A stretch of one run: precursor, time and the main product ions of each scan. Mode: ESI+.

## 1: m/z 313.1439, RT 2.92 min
Mz <- c(59.0626, 91.0548, 109.1022, 121.0309, 149.0227, 170.0422, 205.0840, 212.0909, 237.0947, 239.0728, 253.1499, 271.9396, 281.2367, 295.2026, 295.2984, 296.1929, 313.1476)
i <- c(4, 84, 5, 10, 100, 4, 36, 7, 4, 17, 3, 5, 5, 3, 4, 5, 63)

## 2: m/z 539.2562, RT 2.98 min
Mz <- c(59.0653, 107.0493, 131.0858, 144.0541, 159.0790, 175.0138, 231.0767, 253.1218, 261.1175, 301.1358, 355.0661, 405.2323, 479.2681, 483.1957, 537.5272, 539.2604)
i <- c(1, 2, 6, 1, 15, 10, 6, 8, 10, 2, 3, 2, 2, 11, 4, 100)

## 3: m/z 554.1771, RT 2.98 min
Mz <- c(73.0491, 207.0282, 223.0617, 266.9999, 281.0501, 297.0786, 355.0720, 371.1028, 419.1732, 420.1766, 420.1933, 519.1461, 537.1554, 537.4361, 554.1744)
i <- c(3, 6, 21, 18, 17, 7, 67, 100, 4, 9, 8, 7, 8, 26, 31)

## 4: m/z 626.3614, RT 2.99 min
Mz <- c(88.1095, 104.1051, 184.0706, 193.1061, 626.3582)
i <- c(19, 2, 2, 3, 100)

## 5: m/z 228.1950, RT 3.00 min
Mz <- c(55.0563, 67.0549, 69.0710, 71.0521, 79.0565, 81.0716, 83.0858, 95.0858, 97.1004, 102.0906, 109.1010, 119.0859, 123.1171, 127.0796, 127.9570, 133.1021, 135.1144, 137.0968, 147.1115, 151.1094, 151.1467, 155.1061, 169.9670, 175.1480, 193.1595, 211.1357, 211.1689, 228.1980)
i <- c(8, 11, 4, 3, 3, 13, 8, 19, 6, 3, 15, 6, 3, 3, 3, 10, 3, 4, 5, 7, 3, 5, 4, 35, 27, 4, 13, 100)

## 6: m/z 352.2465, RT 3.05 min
Mz <- c(74.0973, 334.2236, 335.2961)
i <- c(100, 15, 29)

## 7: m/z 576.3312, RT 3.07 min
Mz <- c(119.0844, 149.0212, 150.0300, 177.0829, 206.0907, 235.1510, 263.1255, 263.1391, 279.1578, 280.1633, 281.1676, 307.1194, 397.2100, 411.1733, 531.2755, 576.3336)
i <- c(27, 7, 4, 3, 4, 4, 7, 3, 11, 14, 10, 8, 9, 5, 100, 53)

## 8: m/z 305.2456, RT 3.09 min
Mz <- c(59.0600, 84.0794, 113.0574, 138.0283, 305.2445)
i <- c(2, 3, 6, 1, 100)

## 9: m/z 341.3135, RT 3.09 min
Mz <- c(57.0763, 59.0624, 88.1121, 91.0510, 102.0927, 152.0594, 153.0665, 157.0853, 165.0719, 209.0772, 215.0189, 228.0895, 229.0279, 247.0411, 265.0554, 281.1455, 296.2846, 301.1419, 323.2417)
i <- c(8, 100, 8, 8, 8, 39, 7, 10, 14, 8, 8, 12, 38, 13, 22, 18, 17, 73, 5)

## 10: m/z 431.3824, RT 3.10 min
Mz <- c(59.0622, 88.1082, 121.0954, 153.1320, 244.1920, 301.1386)
i <- c(45, 28, 22, 37, 100, 68)

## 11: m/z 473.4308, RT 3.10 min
Mz <- c(59.0623, 88.1105, 195.0511, 301.1349, 413.2526, 413.2672, 438.3649, 456.3141, 456.3352, 473.4322)
i <- c(54, 46, 4, 3, 7, 13, 6, 3, 3, 100)

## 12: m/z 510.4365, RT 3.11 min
Mz <- c(71.0864, 88.1141, 89.0596, 125.1105, 133.0830, 133.0952, 184.0775, 219.1248, 283.1783, 299.2905, 352.3206, 367.2843, 409.2523, 450.2821, 452.2364, 469.2749, 492.3342, 493.3416, 493.4066, 510.4409)
i <- c(2, 2, 2, 2, 2, 2, 9, 2, 9, 6, 3, 2, 2, 15, 3, 9, 2, 3, 47, 100)

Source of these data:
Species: Homo sapiens
Study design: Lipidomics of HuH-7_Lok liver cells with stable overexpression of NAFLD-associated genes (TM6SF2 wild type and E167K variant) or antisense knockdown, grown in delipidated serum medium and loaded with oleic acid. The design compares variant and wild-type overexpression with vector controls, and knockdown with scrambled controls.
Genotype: empty vector
Medium: delipidated serum DMEM
Method: positive mode QTOF
Time: 24 hours
Strain: HuH-7_Lok
Treatment: BSA-oleic acid
Material: cells
Dose: 200 uM
Data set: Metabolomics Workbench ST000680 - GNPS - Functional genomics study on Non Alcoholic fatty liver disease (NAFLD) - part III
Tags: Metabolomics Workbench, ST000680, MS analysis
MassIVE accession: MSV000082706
